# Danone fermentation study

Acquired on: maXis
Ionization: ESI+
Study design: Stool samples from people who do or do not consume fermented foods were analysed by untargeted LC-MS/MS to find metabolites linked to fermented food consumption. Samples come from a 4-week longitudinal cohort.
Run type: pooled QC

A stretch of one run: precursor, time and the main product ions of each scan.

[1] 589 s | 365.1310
365.136 (100%) 226.950 (23%) 90.977 (20%) 158.964 (17%) 184.889 (3%) 363.255 (3%) 162.998 (2%) 228.955 (2%) 140.979 (1%) 191.112 (1%) 231.055 (1%) 91.982 (1%) 129.988 (1%) 226.904 (1%)

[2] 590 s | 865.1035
865.104 (100%) 226.951 (85%) 860.915 (40%) 362.924 (31%) 841.913 (29%) 841.573 (25%) 861.263 (22%) 842.252 (22%) 863.573 (22%) 158.964 (19%) 184.888 (14%) 860.572 (10%) 862.575 (10%) 320.861 (9%)

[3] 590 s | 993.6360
959.635 (100%) 960.650 (75%) 960.145 (65%) 990.190 (57%) 989.682 (50%) 226.949 (38%) 961.147 (34%) 337.105 (22%) 420.887 (20%) 990.690 (18%) 158.963 (18%) 991.195 (12%) 961.682 (11%) 990.251 (11%)

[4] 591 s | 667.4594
226.952 (100%) 667.455 (84%) 362.926 (52%) 430.912 (38%) 158.966 (28%) 647.764 (20%) 90.977 (17%) 647.424 (15%) 648.094 (9%) 665.957 (8%) 363.939 (8%) 215.147 (7%) 247.829 (6%) 498.908 (6%)

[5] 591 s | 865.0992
865.096 (100%) 226.953 (67%) 860.919 (28%) 158.967 (26%) 841.579 (23%) 861.252 (20%) 861.603 (16%) 841.913 (15%) 362.929 (12%) 842.592 (11%) 862.119 (10%) 863.559 (10%) 842.232 (9%) 320.861 (8%)

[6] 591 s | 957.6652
226.948 (100%) 937.133 (62%) 937.644 (47%) 957.663 (47%) 938.128 (39%) 936.635 (33%) 87.044 (27%) 158.966 (19%) 362.924 (19%) 956.014 (18%) 907.618 (18%) 371.244 (16%) 908.656 (15%) 885.097 (14%)

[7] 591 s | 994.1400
959.642 (100%) 226.951 (82%) 990.691 (80%) 960.150 (67%) 960.648 (64%) 990.189 (60%) 991.196 (40%) 989.692 (39%) 961.169 (34%) 158.964 (27%) 991.697 (19%) 337.108 (16%) 216.923 (15%) 990.609 (15%)

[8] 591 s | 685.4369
685.434 (100%) 226.951 (58%) 682.131 (26%) 666.779 (24%) 216.924 (18%) 683.481 (17%) 667.444 (16%) 668.130 (15%) 352.896 (14%) 243.943 (12%) 674.139 (12%) 430.932 (12%) 204.159 (10%) 412.917 (10%)

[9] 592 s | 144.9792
121.967 (100%) 144.982 (31%) 131.962 (11%) 123.964 (5%)

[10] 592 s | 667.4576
667.456 (100%) 226.952 (49%) 362.926 (20%) 158.963 (17%) 647.423 (9%) 430.924 (7%) 90.978 (5%) 200.949 (4%) 665.462 (4%) 664.439 (4%) 660.464 (4%) 311.296 (3%) 498.906 (3%) 117.092 (3%)

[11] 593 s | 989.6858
989.684 (100%) 226.952 (60%) 959.649 (27%) 960.135 (20%) 960.655 (19%) 362.921 (13%) 961.143 (13%) 243.947 (11%) 90.975 (10%) 338.124 (9%) 986.696 (8%) 448.919 (7%) 758.929 (7%) 216.921 (7%)

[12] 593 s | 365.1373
365.136 (100%) 226.952 (28%) 90.977 (20%) 158.964 (14%) 243.100 (2%) 363.245 (2%) 160.973 (1%) 227.036 (1%) 158.994 (1%) 362.238 (1%) 252.872 (1%) 163.001 (1%) 226.915 (1%) 184.891 (1%)

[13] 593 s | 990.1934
990.186 (100%) 226.951 (61%) 988.670 (53%) 959.647 (26%) 960.151 (22%) 158.965 (9%) 960.660 (8%) 961.141 (8%) 184.889 (8%) 243.944 (8%) 987.727 (7%) 719.871 (7%) 566.910 (7%) 987.161 (7%)

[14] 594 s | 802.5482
226.953 (100%) 802.543 (52%) 430.912 (35%) 158.962 (29%) 783.876 (16%) 800.555 (15%) 498.909 (14%) 800.029 (13%) 362.925 (13%) 799.517 (11%) 788.517 (10%) 566.888 (10%) 720.560 (9%) 227.956 (8%)

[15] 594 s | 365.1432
226.951 (100%) 158.964 (81%) 90.976 (67%) 363.245 (12%) 227.952 (8%) 243.097 (7%) 307.280 (4%) 270.848 (4%) 274.093 (3%) 178.162 (3%) 229.935 (3%) 129.984 (3%) 160.973 (3%) 161.010 (3%)

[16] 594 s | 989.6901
989.687 (100%) 226.951 (30%) 960.146 (14%) 960.632 (11%) 959.641 (9%) 158.962 (8%) 430.914 (7%) 379.917 (5%) 985.971 (5%) 692.832 (5%) 243.947 (5%) 294.940 (4%) 987.693 (4%) 937.625 (4%)

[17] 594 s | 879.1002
879.106 (100%) 226.954 (43%) 860.587 (20%) 158.964 (19%) 430.913 (19%) 855.588 (19%) 843.564 (19%) 856.100 (18%) 217.105 (17%) 336.934 (16%) 320.869 (15%) 608.944 (15%) 200.967 (14%) 550.935 (14%)

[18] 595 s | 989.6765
989.685 (100%) 226.950 (25%) 986.686 (10%) 430.912 (9%) 158.965 (8%) 986.243 (7%) 987.636 (7%) 987.207 (6%) 959.641 (6%) 960.133 (6%) 943.140 (5%) 966.153 (5%) 960.644 (5%) 987.277 (4%)

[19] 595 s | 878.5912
878.602 (100%) 226.953 (27%) 860.936 (13%) 158.965 (10%) 875.963 (10%) 265.960 (10%) 268.962 (8%) 856.080 (7%) 843.555 (7%) 844.070 (7%) 844.568 (6%) 200.949 (6%) 874.800 (5%) 826.541 (5%)

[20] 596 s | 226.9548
90.976 (100%) 158.962 (36%) 91.979 (2%)

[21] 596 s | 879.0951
879.098 (100%) 226.950 (20%) 855.587 (13%) 856.090 (13%) 827.091 (10%) 158.964 (8%) 876.621 (8%) 200.951 (7%) 875.253 (6%) 834.557 (6%) 843.535 (6%) 875.074 (5%) 203.174 (5%) 265.965 (5%)

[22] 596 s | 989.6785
989.676 (100%) 226.950 (23%) 987.704 (11%) 362.926 (10%) 158.963 (10%) 986.675 (9%) 966.675 (7%) 430.907 (7%) 959.631 (6%) 986.183 (6%) 966.147 (5%) 243.943 (4%) 938.636 (4%) 987.158 (4%)

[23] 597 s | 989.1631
989.162 (100%) 226.950 (22%) 966.159 (16%) 430.915 (7%) 966.670 (7%) 965.657 (7%) 87.044 (6%) 362.925 (6%) 379.921 (6%) 986.666 (6%) 447.904 (5%) 986.204 (5%) 967.166 (5%) 959.658 (5%)

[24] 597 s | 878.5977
878.598 (100%) 226.951 (31%) 856.599 (14%) 876.602 (13%) 856.096 (11%) 843.569 (9%) 844.572 (9%) 200.956 (9%) 861.263 (8%) 336.930 (8%) 860.249 (8%) 362.922 (7%) 90.979 (7%) 801.877 (7%)

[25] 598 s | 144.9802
121.966 (100%) 144.982 (28%) 131.962 (11%) 122.969 (3%)

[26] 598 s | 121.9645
121.966 (100%) 122.098 (64%) 121.089 (13%) 122.052 (5%) 121.941 (3%)

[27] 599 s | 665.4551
226.952 (100%) 362.926 (40%) 430.914 (40%) 158.965 (35%) 87.045 (22%) 337.107 (14%) 663.464 (14%) 294.938 (12%) 662.905 (11%) 90.977 (10%) 498.899 (10%) 661.983 (9%) 661.439 (9%) 203.128 (8%)

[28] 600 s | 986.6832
226.950 (100%) 966.158 (84%) 965.661 (76%) 966.658 (59%) 986.696 (42%) 362.927 (30%) 983.067 (25%) 430.910 (25%) 158.966 (24%) 447.919 (21%) 937.637 (21%) 937.167 (19%) 301.211 (19%) 982.626 (19%)

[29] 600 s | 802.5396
226.953 (100%) 802.548 (82%) 498.906 (24%) 158.964 (24%) 430.911 (23%) 800.550 (17%) 566.875 (14%) 139.072 (9%) 362.934 (9%) 783.885 (9%) 799.815 (8%) 175.956 (7%) 800.037 (7%) 352.888 (7%)

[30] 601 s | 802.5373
802.538 (100%) 226.951 (74%) 430.913 (33%) 800.553 (27%) 362.926 (25%) 498.897 (21%) 800.045 (11%) 566.898 (9%) 634.900 (8%) 430.859 (8%) 117.090 (7%) 800.889 (6%) 735.788 (6%) 783.862 (6%)

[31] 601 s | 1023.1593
988.658 (100%) 989.172 (71%) 989.677 (68%) 226.951 (55%) 990.179 (41%) 990.696 (33%) 1019.219 (22%) 158.962 (18%) 989.063 (13%) 420.887 (13%) 990.029 (12%) 989.606 (12%) 991.181 (11%) 1018.687 (10%)

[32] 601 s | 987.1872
226.951 (100%) 966.158 (81%) 966.668 (70%) 965.671 (58%) 158.962 (46%) 967.172 (36%) 87.044 (32%) 362.924 (28%) 430.915 (17%) 473.271 (15%) 243.939 (14%) 227.956 (14%) 346.957 (14%) 963.213 (14%)

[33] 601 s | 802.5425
802.539 (100%) 226.950 (93%) 430.914 (51%) 158.964 (35%) 362.928 (24%) 498.898 (21%) 800.890 (19%) 566.878 (14%) 800.555 (13%) 87.044 (11%) 783.196 (10%) 393.745 (9%) 298.967 (8%) 782.749 (8%)

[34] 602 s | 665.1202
226.951 (100%) 362.928 (38%) 430.914 (35%) 158.965 (34%) 663.458 (24%) 136.062 (19%) 311.298 (13%) 197.110 (13%) 662.444 (13%) 90.976 (13%) 651.433 (10%) 652.106 (10%) 605.463 (9%) 661.446 (9%)

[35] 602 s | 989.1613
989.164 (100%) 965.661 (10%) 966.164 (8%) 986.685 (7%) 966.651 (6%) 226.954 (6%) 986.181 (4%) 87.044 (3%) 158.966 (3%) 987.526 (3%) 90.978 (2%) 959.647 (2%) 430.907 (2%) 943.173 (2%)

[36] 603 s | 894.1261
226.951 (100%) 894.124 (99%) 158.968 (21%) 624.850 (21%) 216.921 (20%) 352.898 (15%) 157.103 (14%) 430.924 (13%) 362.948 (12%) 362.916 (11%) 371.029 (11%) 388.855 (11%) 891.616 (11%) 364.919 (10%)

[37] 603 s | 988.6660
988.662 (100%) 986.180 (9%) 966.663 (8%) 226.951 (7%) 966.160 (7%) 965.661 (7%) 158.964 (4%) 362.925 (4%) 960.140 (4%) 719.858 (3%) 986.701 (3%) 87.043 (2%) 379.919 (2%) 651.854 (2%)

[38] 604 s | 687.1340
685.435 (100%) 687.143 (91%) 226.951 (27%) 666.774 (21%) 667.104 (19%) 667.794 (19%) 667.450 (17%) 362.924 (12%) 668.133 (7%) 685.141 (7%) 684.454 (7%) 216.926 (6%) 684.955 (6%) 447.911 (5%)

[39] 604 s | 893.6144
893.618 (100%) 226.954 (26%) 90.979 (19%) 362.935 (11%) 692.834 (9%) 876.612 (8%) 352.900 (8%) 416.275 (8%) 825.339 (8%) 609.481 (7%) 201.958 (6%) 266.964 (6%) 891.435 (6%) 891.720 (6%)

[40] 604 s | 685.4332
685.443 (100%) 226.952 (23%) 667.457 (16%) 158.967 (11%) 430.925 (11%) 352.905 (11%) 666.756 (8%) 683.445 (8%) 252.878 (7%) 286.868 (7%) 379.937 (7%) 447.899 (7%) 177.012 (6%) 247.820 (6%)

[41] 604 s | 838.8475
226.952 (100%) 362.925 (61%) 566.892 (28%) 430.913 (23%) 702.858 (23%) 498.906 (20%) 158.965 (20%) 634.874 (14%) 836.552 (8%) 363.930 (7%) 162.998 (7%) 393.044 (7%) 771.005 (7%) 835.579 (7%)

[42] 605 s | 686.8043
686.796 (100%) 226.954 (26%) 362.927 (19%) 90.976 (13%) 666.768 (13%) 667.467 (12%) 667.787 (10%) 243.941 (9%) 683.957 (8%) 684.428 (7%) 101.090 (7%) 649.814 (6%) 667.324 (6%) 669.040 (6%)

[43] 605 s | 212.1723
130.087 (100%) 149.064 (6%) 147.040 (5%) 170.194 (4%) 156.109 (4%) 84.081 (4%) 83.086 (3%)

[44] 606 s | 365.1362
365.137 (100%) 90.977 (17%) 226.952 (16%) 158.965 (13%) 363.250 (4%) 363.294 (1%) 362.226 (1%) 133.990 (1%) 130.985 (1%) 348.848 (1%) 298.972 (1%) 252.877 (1%) 184.888 (1%) 314.976 (1%)

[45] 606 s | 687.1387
685.439 (100%) 687.140 (88%) 226.950 (15%) 667.102 (14%) 684.455 (8%) 90.978 (8%) 621.413 (7%) 655.051 (7%) 667.787 (6%) 171.114 (6%) 677.645 (6%) 316.711 (6%) 683.950 (6%) 685.332 (6%)

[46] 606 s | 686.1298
686.123 (100%) 226.954 (40%) 216.922 (28%) 667.798 (27%) 684.471 (23%) 243.938 (22%) 158.970 (16%) 90.977 (12%) 560.424 (12%) 186.121 (11%) 401.994 (11%) 117.091 (11%) 666.792 (11%) 683.979 (9%)

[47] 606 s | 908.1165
226.951 (100%) 908.128 (52%) 430.913 (45%) 158.965 (40%) 362.929 (36%) 770.849 (23%) 702.877 (21%) 904.615 (14%) 294.940 (13%) 634.876 (11%) 860.922 (11%) 905.614 (10%) 873.573 (10%) 498.912 (9%)

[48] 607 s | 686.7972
686.804 (100%) 226.953 (11%) 667.104 (8%) 200.126 (8%) 362.923 (7%) 666.772 (6%) 117.093 (6%) 667.421 (5%) 684.452 (5%) 667.759 (4%) 683.448 (4%) 87.045 (4%) 447.901 (4%) 684.307 (4%)

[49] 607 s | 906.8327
226.951 (100%) 362.926 (52%) 158.962 (32%) 634.879 (27%) 430.912 (20%) 566.904 (19%) 702.856 (18%) 902.609 (18%) 903.132 (15%) 770.852 (15%) 885.125 (15%) 903.617 (15%) 498.897 (13%) 472.926 (12%)

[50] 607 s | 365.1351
365.136 (100%) 226.950 (20%) 158.963 (19%) 90.977 (12%) 227.957 (3%) 363.244 (2%) 162.998 (2%) 129.986 (1%) 338.950 (1%) 293.845 (1%) 243.096 (1%) 226.855 (1%) 336.265 (1%)

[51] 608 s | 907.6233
226.952 (100%) 362.926 (59%) 634.875 (36%) 430.909 (31%) 158.963 (23%) 770.841 (21%) 200.954 (18%) 702.864 (16%) 884.598 (12%) 885.117 (11%) 904.631 (11%) 904.824 (11%) 872.578 (10%) 124.086 (10%)

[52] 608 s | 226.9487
90.977 (100%) 158.964 (25%) 144.100 (2%)

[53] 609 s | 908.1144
226.951 (100%) 908.115 (59%) 158.963 (36%) 430.909 (33%) 362.925 (26%) 634.874 (24%) 702.862 (14%) 498.895 (14%) 566.883 (13%) 884.609 (10%) 872.588 (9%) 227.954 (8%) 703.868 (8%) 770.864 (7%)

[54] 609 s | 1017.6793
1017.675 (100%) 226.948 (27%) 1015.205 (8%) 994.677 (7%) 430.911 (6%) 988.650 (6%) 216.919 (6%) 995.695 (6%) 90.976 (6%) 995.187 (5%) 270.978 (5%) 184.894 (4%) 158.966 (4%) 352.848 (4%)

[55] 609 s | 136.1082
136.111 (100%) 121.088 (10%) 134.093 (2%) 107.074 (1%)

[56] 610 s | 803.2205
226.949 (100%) 803.216 (86%) 498.898 (28%) 430.916 (27%) 362.925 (25%) 158.963 (24%) 800.531 (15%) 799.524 (14%) 801.589 (12%) 227.952 (10%) 684.463 (9%) 132.984 (9%) 566.887 (9%) 783.193 (8%)

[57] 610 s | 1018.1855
1018.185 (100%) 226.951 (18%) 995.176 (10%) 994.677 (8%) 362.928 (6%) 1015.206 (5%) 1015.704 (5%) 243.946 (5%) 988.669 (5%) 995.683 (4%) 87.046 (3%) 989.658 (3%) 430.929 (3%) 988.585 (3%)

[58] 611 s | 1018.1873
1018.187 (100%) 995.187 (9%) 226.953 (9%) 994.681 (8%) 1016.201 (7%) 995.689 (6%) 362.932 (4%) 996.183 (4%) 87.044 (4%) 1015.742 (3%) 1015.219 (3%) 1015.173 (3%) 989.181 (3%) 430.921 (3%)

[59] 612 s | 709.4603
687.136 (100%) 686.804 (99%) 686.123 (87%) 687.472 (71%) 686.459 (47%) 226.954 (43%) 365.138 (37%) 706.153 (31%) 705.796 (25%) 688.150 (24%) 706.457 (22%) 366.142 (21%) 707.470 (21%) 687.796 (18%)

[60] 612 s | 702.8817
226.953 (100%) 430.913 (52%) 158.965 (32%) 365.138 (14%) 699.453 (12%) 362.930 (11%) 698.958 (9%) 498.900 (7%) 699.955 (6%) 669.425 (6%) 430.865 (5%) 700.820 (5%) 699.399 (4%) 227.956 (4%)

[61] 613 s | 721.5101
685.438 (100%) 721.507 (23%) 226.953 (15%) 686.436 (8%) 719.493 (7%) 663.454 (7%) 243.944 (6%) 362.934 (5%) 430.911 (5%) 607.398 (4%) 311.014 (4%) 158.967 (4%) 162.997 (4%) 715.843 (4%)

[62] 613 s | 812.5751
150.128 (100%) 151.132 (10%) 226.950 (7%) 135.105 (5%) 158.968 (2%) 791.519 (2%)

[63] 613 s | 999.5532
337.105 (100%) 685.438 (17%) 338.111 (17%) 686.440 (8%) 226.950 (5%) 339.111 (3%) 430.915 (2%) 362.924 (2%) 687.449 (2%)

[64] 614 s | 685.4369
685.437 (100%) 226.954 (1%)

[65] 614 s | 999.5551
337.105 (100%) 338.107 (21%) 685.435 (16%) 686.438 (8%) 339.111 (4%) 226.949 (3%)

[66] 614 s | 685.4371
685.436 (100%)

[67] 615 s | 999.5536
337.105 (100%) 338.107 (20%) 685.437 (14%) 686.439 (7%) 226.951 (5%) 339.108 (3%)

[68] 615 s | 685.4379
685.438 (100%)

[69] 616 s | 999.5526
337.105 (100%) 685.438 (18%) 338.106 (16%) 686.442 (7%) 226.953 (3%) 339.110 (2%)

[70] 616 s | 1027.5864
365.137 (100%) 366.140 (25%) 226.950 (15%) 1025.666 (10%) 362.930 (7%) 685.442 (6%) 367.141 (5%) 686.454 (5%) 430.917 (3%) 362.241 (2%) 158.963 (2%) 352.903 (2%) 369.266 (2%) 989.173 (2%)

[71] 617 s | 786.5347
124.088 (100%) 226.952 (29%) 122.097 (25%) 783.871 (21%) 786.529 (21%) 782.861 (17%) 784.216 (13%) 125.083 (11%) 158.964 (10%) 783.183 (9%) 362.928 (8%) 783.536 (7%) 641.958 (6%) 783.045 (5%)

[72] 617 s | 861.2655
861.257 (100%) 226.950 (22%) 857.568 (16%) 841.938 (13%) 859.586 (13%) 858.616 (11%) 362.931 (11%) 840.763 (8%) 198.188 (8%) 728.786 (8%) 196.169 (8%) 859.079 (8%) 158.965 (7%) 841.588 (7%)

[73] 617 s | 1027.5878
365.136 (100%) 366.139 (20%) 226.951 (16%) 1025.657 (9%) 685.429 (8%) 686.437 (7%) 362.928 (6%) 90.976 (4%) 362.248 (3%) 216.929 (3%) 367.141 (3%) 430.921 (3%) 158.963 (3%) 989.091 (2%)

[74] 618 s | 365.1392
365.136 (100%) 226.951 (27%) 158.964 (19%) 90.977 (15%) 363.246 (3%) 161.019 (1%) 296.990 (1%) 159.975 (1%) 243.103 (1%) 160.967 (1%) 230.983 (1%) 363.129 (1%) 363.206 (1%) 260.824 (1%)

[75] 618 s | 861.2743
861.265 (100%) 226.954 (40%) 201.071 (14%) 858.567 (11%) 298.979 (10%) 859.073 (10%) 320.863 (10%) 196.166 (9%) 323.139 (9%) 243.946 (8%) 252.877 (8%) 294.940 (8%) 679.486 (8%) 430.906 (7%)

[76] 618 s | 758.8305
101.071 (100%) 756.994 (28%) 756.495 (20%) 158.963 (15%) 226.955 (14%) 216.927 (8%) 556.852 (8%) 102.073 (7%) 320.679 (6%) 354.822 (6%) 90.977 (5%) 734.026 (5%) 741.879 (5%) 749.441 (5%)

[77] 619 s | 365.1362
365.137 (100%) 226.952 (24%) 158.965 (21%) 90.976 (18%) 159.970 (3%) 227.955 (2%) 363.241 (2%) 363.163 (1%) 252.878 (1%) 162.995 (1%) 228.955 (1%) 243.104 (1%) 361.771 (1%) 253.006 (1%)

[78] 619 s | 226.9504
90.977 (100%) 158.964 (49%)

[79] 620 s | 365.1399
365.136 (100%) 226.951 (25%) 158.964 (17%) 90.977 (16%) 162.999 (2%) 227.946 (2%) 363.247 (1%) 159.968 (1%) 243.096 (1%) 252.879 (1%) 230.987 (1%) 292.162 (1%) 294.948 (1%) 296.066 (1%)

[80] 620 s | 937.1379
226.951 (100%) 937.143 (25%) 634.880 (23%) 362.928 (20%) 566.887 (14%) 158.963 (13%) 901.586 (12%) 216.921 (11%) 337.098 (10%) 702.861 (9%) 770.834 (9%) 273.096 (8%) 905.863 (8%) 430.916 (8%)

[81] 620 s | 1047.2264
1047.212 (100%) 226.951 (82%) 430.922 (36%) 430.896 (21%) 1017.694 (18%) 1018.180 (17%) 702.852 (16%) 838.837 (15%) 217.078 (13%) 566.880 (12%) 465.950 (12%) 906.842 (11%) 188.030 (11%) 498.905 (11%)

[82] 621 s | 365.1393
365.137 (100%) 226.952 (24%) 90.977 (17%) 158.964 (14%) 363.248 (3%) 162.999 (1%) 363.141 (1%) 159.970 (1%) 228.953 (1%) 226.909 (1%) 360.916 (1%) 123.047 (1%) 231.098 (1%)

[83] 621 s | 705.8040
226.952 (100%) 705.803 (64%) 430.915 (58%) 362.926 (27%) 365.138 (17%) 158.963 (17%) 498.906 (10%) 294.938 (9%) 704.148 (9%) 686.799 (8%) 686.136 (7%) 687.470 (6%) 687.129 (6%) 216.920 (6%)

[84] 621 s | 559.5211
559.515 (100%) 226.951 (19%) 352.900 (16%) 158.965 (13%) 216.918 (12%) 90.975 (9%) 515.315 (9%) 296.193 (7%) 158.949 (7%) 320.948 (7%) 469.320 (6%) 420.884 (6%) 218.925 (6%) 205.936 (6%)

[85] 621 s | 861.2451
226.950 (100%) 858.578 (75%) 158.966 (47%) 90.976 (43%) 858.210 (41%) 352.900 (38%) 859.611 (37%) 842.263 (36%) 793.508 (34%) 798.863 (34%) 430.913 (33%) 796.511 (33%) 562.378 (32%) 808.078 (32%)

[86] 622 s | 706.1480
706.148 (100%) 226.951 (82%) 430.913 (62%) 158.965 (30%) 362.925 (26%) 365.137 (24%) 566.883 (16%) 704.491 (14%) 498.901 (9%) 687.134 (8%) 686.458 (8%) 686.120 (7%) 87.046 (7%) 294.944 (7%)

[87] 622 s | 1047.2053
1047.201 (100%) 226.953 (62%) 158.966 (16%) 362.932 (14%) 770.848 (12%) 498.903 (12%) 906.837 (12%) 265.964 (11%) 1018.184 (11%) 1044.745 (9%) 430.922 (9%) 1018.706 (8%) 298.973 (8%) 566.892 (8%)

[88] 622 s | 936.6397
226.951 (100%) 936.645 (65%) 362.924 (28%) 498.895 (19%) 702.877 (19%) 634.887 (18%) 158.964 (18%) 294.935 (16%) 337.104 (13%) 932.158 (12%) 430.916 (11%) 566.890 (11%) 914.637 (10%) 744.193 (10%)

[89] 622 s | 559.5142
559.521 (100%) 226.952 (22%) 158.964 (12%) 515.321 (9%) 216.926 (5%) 516.313 (5%) 520.978 (5%) 347.203 (4%) 526.367 (4%) 362.908 (4%) 557.367 (4%) 136.117 (4%) 183.065 (4%) 352.896 (3%)

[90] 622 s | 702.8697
226.952 (100%) 430.916 (70%) 158.964 (26%) 362.928 (17%) 699.971 (11%) 498.908 (10%) 700.489 (9%) 566.894 (9%) 294.940 (9%) 699.454 (8%) 90.976 (6%) 698.951 (6%) 258.169 (5%) 200.955 (5%)

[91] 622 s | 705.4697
705.472 (100%) 226.952 (88%) 430.915 (57%) 158.964 (23%) 362.926 (23%) 365.134 (17%) 566.889 (16%) 498.904 (15%) 431.920 (14%) 703.807 (12%) 87.045 (7%) 366.131 (6%) 294.938 (6%) 687.150 (5%)
